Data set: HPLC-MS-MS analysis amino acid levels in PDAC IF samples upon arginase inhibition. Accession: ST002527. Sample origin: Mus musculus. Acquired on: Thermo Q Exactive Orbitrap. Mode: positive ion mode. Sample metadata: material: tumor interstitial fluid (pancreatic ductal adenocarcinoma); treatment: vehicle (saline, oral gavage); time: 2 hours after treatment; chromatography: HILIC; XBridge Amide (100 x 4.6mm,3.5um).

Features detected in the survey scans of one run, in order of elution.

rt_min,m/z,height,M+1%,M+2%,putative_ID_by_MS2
0.09,74.0963,3.5e7,-,-,
0.12,74.0964,3.3e7,-,-,
0.12,141.1384,8.2e5,-,-,
0.14,83.0602,1.1e7,-,-,
0.35,83.0602,1.1e7,-,-,
0.35,79.9896,1.4e6,-,-,
0.50,79.9896,1.6e6,-,-,
0.55,81.0447,5.1e6,-,-,
0.57,83.0602,1.2e7,-,-,
0.93,81.0447,4.9e6,-,-,
0.93,79.9897,1.4e6,-,-,
0.96,90.0549,1.0e6,-,-,
1.14,83.0602,1.2e7,-,-,
1.14,81.0447,4.8e6,-,-,
1.14,90.0548,1.0e6,-,-,
1.47,81.0447,4.8e6,-,-,
1.62,83.0602,1.1e7,0,-,
1.62,79.9897,1.6e6,-,-,
1.75,104.9922,7.2e5,-,-,
1.78,83.0602,1.2e7,-,-,
1.78,114.0661,2.6e6,-,-,
1.78,136.9400,1.9e6,-,-,
1.78,90.0549,1.1e6,-,-,
1.80,81.0447,4.7e6,-,-,
1.85,132.1018,1.9e6,-,-,
1.93,83.0602,1.2e7,5,-,
1.96,83.0602,1.1e7,5,-,
2.06,114.0661,2.5e6,-,-,
2.21,83.0602,1.1e7,-,-,
2.21,81.0447,4.9e6,-,-,
2.21,90.0549,1.0e6,-,-,
2.47,81.0447,4.7e6,-,-,
2.62,90.0549,1.0e6,-,-,
2.67,81.0447,5.0e6,-,-,
2.70,83.0603,1.2e7,-,-,
2.70,114.0661,2.4e6,-,-,
3.01,90.0549,1.0e6,-,-,
3.31,458.4195,7.6e6,30,4,C27H56NO4+
3.33,338.3411,3.9e6,23,3,FA 22:1 amide; C22H43NO [M+H]+
3.33,430.3886,2.6e6,26,3,C25H52NO4+
3.33,228.1955,2.0e6,13,-,
3.33,244.1904,1.4e6,14,-,
3.33,226.1798,7.6e5,16,-,
3.41,376.3414,2.2e6,22,3,
3.41,386.2085,2.1e6,18,-,
3.41,79.9896,2.0e6,-,-,
3.41,359.3150,9.2e5,21,-,
3.43,376.2585,8.2e6,20,3,
3.43,418.3516,7.7e5,-,-,
3.45,393.2853,5.3e7,21,3,
3.45,434.3115,2.5e7,24,3,
3.45,431.3471,1.8e6,33,48,
3.45,132.1017,1.8e6,-,-,
3.45,348.3101,7.5e5,21,-,
3.47,415.2107,1.8e8,27,4,
3.47,390.3208,3.7e7,23,2,C21H44NO5+
3.47,414.2147,2.0e7,-,-,
3.47,398.2406,1.1e7,20,2,
3.47,373.2942,9.5e6,22,-,
3.47,411.2501,8.7e6,23,6,
3.47,355.2836,7.9e6,25,2,
3.47,281.1379,6.5e6,16,2,
3.47,395.2759,5.0e6,24,-,
3.47,397.2000,1.3e6,24,-,
3.50,432.2369,2.1e8,27,4,
3.50,453.1663,9.1e7,27,5,
3.50,473.2635,6.0e7,28,4,
3.50,404.2061,2.0e7,24,3,
3.50,437.1923,1.8e7,23,4,
3.50,404.2186,9.1e6,18,7,
3.50,450.3779,9.1e6,25,-,
3.50,387.1923,8.3e6,20,3,
3.50,425.1353,7.0e6,23,5,
3.50,387.1796,6.3e6,24,4,
3.50,119.0853,5.9e6,10,-,
3.50,445.2321,5.8e6,27,4,
3.50,445.2453,4.0e6,24,6,
3.50,135.0802,3.0e6,9,-,
3.50,114.0660,2.7e6,-,-,
3.50,274.0835,1.9e6,11,-,
3.50,362.2894,1.7e6,23,-,
3.50,471.3072,1.4e6,21,26,
3.50,425.1484,1.4e6,22,-,
3.50,375.3100,1.4e6,-,-,
3.50,295.1170,1.3e6,18,-,
3.50,431.2057,1.2e6,-,-,
3.50,357.2994,1.2e6,21,-,
3.50,409.1613,1.1e6,18,-,
3.50,297.1327,1.1e6,19,-,
3.50,409.1745,1.1e6,23,-,
3.50,384.3830,1.1e6,35,-,
3.50,455.3332,9.8e5,29,-,
3.50,448.2318,9.0e5,21,-,
3.50,422.3464,8.3e5,28,-,
3.50,315.1098,8.0e5,-,-,
3.50,400.3779,7.3e5,24,-,
3.52,83.0602,1.4e7,-,-,
3.54,64.0159,7.6e6,-,-,
3.54,105.0422,5.7e6,-,-,
3.54,136.9401,2.4e6,-,-,
